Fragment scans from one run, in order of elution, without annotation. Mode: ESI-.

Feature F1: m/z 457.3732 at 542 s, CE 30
385.3146: 100; 457.3741: 33; 313.2566: 12; 367.3062: 8; 385.2747: 4

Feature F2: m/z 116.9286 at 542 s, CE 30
100.9268: 100; 107.1614: 67

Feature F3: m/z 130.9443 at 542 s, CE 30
100.9339: 100

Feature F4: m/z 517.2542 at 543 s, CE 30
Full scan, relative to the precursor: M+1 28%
281.2483: 100; 349.2697: 13

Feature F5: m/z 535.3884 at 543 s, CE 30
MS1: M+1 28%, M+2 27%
489.3822: 100

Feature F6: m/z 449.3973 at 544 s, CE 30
281.2492: 100; 167.0117: 9

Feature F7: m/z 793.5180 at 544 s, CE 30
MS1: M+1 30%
793.5150: 100; 388.0996: 5

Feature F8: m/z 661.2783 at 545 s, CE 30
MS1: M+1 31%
171.0068: 100; 152.9962: 53; 433.2389: 43; 661.2793: 39; 255.2332: 29

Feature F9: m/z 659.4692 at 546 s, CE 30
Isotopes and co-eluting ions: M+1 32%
255.2342: 100; 423.2526: 89; 152.9963: 17; 130.9458: 9; 527.2673: 6

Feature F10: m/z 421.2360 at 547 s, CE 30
185.0210: 100

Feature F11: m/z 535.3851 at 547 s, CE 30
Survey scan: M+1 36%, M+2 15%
489.3762: 100

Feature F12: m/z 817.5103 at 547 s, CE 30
817.5090: 100

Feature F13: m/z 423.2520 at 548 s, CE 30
255.2340: 100

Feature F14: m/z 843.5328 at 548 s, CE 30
843.5372: 100; 788.6569: 8; 100.1439: 7

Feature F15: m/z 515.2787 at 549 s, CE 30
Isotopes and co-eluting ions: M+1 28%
347.2596: 100; 135.0474: 8; 191.0545: 5

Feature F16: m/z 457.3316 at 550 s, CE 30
385.3165: 100; 457.3339: 39; 117.0344: 30; 313.2559: 17; 161.0240: 9; 385.8534: 8; 367.3045: 7; 295.2485: 6

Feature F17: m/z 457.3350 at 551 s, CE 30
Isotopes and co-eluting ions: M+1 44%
385.3152: 100; 457.3329: 48; 117.0341: 42; 313.2577: 18; 161.0239: 13; 367.3075: 9; 331.2628: 5

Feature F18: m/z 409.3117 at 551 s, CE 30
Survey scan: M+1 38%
409.3116: 100; 335.2351: 5

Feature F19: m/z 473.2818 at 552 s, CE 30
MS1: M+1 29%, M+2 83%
473.2836: 100; 267.1151: 3

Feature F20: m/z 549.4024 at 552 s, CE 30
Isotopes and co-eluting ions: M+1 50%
186.0273: 100

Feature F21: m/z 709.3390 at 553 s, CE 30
279.2330: 100; 193.0484: 29; 277.2180: 28; 349.2737: 28; 517.2892: 26; 281.2434: 21; 270.0107: 7; 279.0015: 6

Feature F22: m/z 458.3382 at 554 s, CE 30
386.3167: 100; 458.3359: 50; 117.0345: 50; 385.3125: 19

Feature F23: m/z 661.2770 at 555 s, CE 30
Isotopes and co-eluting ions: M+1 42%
171.0061: 100; 152.9950: 88; 433.2383: 55; 255.2329: 47; 661.2778: 29

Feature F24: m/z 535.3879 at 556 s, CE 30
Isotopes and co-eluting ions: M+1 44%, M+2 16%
489.3806: 100

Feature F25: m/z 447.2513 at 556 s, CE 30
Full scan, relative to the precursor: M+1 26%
279.2331: 100

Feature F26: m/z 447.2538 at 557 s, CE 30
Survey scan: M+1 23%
279.2333: 100

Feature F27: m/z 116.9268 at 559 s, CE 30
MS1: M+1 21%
100.9261: 100

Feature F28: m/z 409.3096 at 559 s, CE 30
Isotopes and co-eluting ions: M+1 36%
409.3113: 100

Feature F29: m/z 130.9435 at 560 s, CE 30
100.9341: 100

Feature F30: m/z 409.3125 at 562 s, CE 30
409.3110: 100

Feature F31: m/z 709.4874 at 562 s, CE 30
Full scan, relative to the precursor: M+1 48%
279.2318: 100

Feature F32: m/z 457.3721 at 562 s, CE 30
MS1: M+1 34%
385.3152: 100; 457.3734: 30; 313.2556: 25; 117.0336: 9; 295.2473: 5

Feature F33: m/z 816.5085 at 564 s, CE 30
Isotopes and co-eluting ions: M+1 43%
816.5014: 100

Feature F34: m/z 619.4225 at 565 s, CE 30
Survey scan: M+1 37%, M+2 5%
418.0812: 100

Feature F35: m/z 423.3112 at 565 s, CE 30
355.3232: 100; 309.3199: 55; 255.2342: 49

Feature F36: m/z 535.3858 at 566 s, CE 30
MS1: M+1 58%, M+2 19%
489.3816: 100; 133.2891: 38

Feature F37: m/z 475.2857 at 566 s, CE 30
307.2644: 100

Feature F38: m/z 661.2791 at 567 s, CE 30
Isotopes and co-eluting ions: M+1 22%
152.9959: 100; 171.0059: 92; 255.2337: 61; 661.2770: 34; 433.2426: 33

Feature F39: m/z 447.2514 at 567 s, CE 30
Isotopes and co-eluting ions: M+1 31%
279.2329: 100

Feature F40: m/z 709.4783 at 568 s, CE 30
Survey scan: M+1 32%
279.2339: 100

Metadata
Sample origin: Ipomoea batatas
Acquired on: Shimadzu LCMS-9030
Study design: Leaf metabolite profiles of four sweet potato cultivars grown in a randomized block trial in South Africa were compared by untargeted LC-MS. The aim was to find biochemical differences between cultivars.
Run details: strain: Blesbok; extract: 80% methanol; method: reversed-phase C18, negative mode, Shimadzu LCMS-9030 qTOF; material: leaves
Dataset: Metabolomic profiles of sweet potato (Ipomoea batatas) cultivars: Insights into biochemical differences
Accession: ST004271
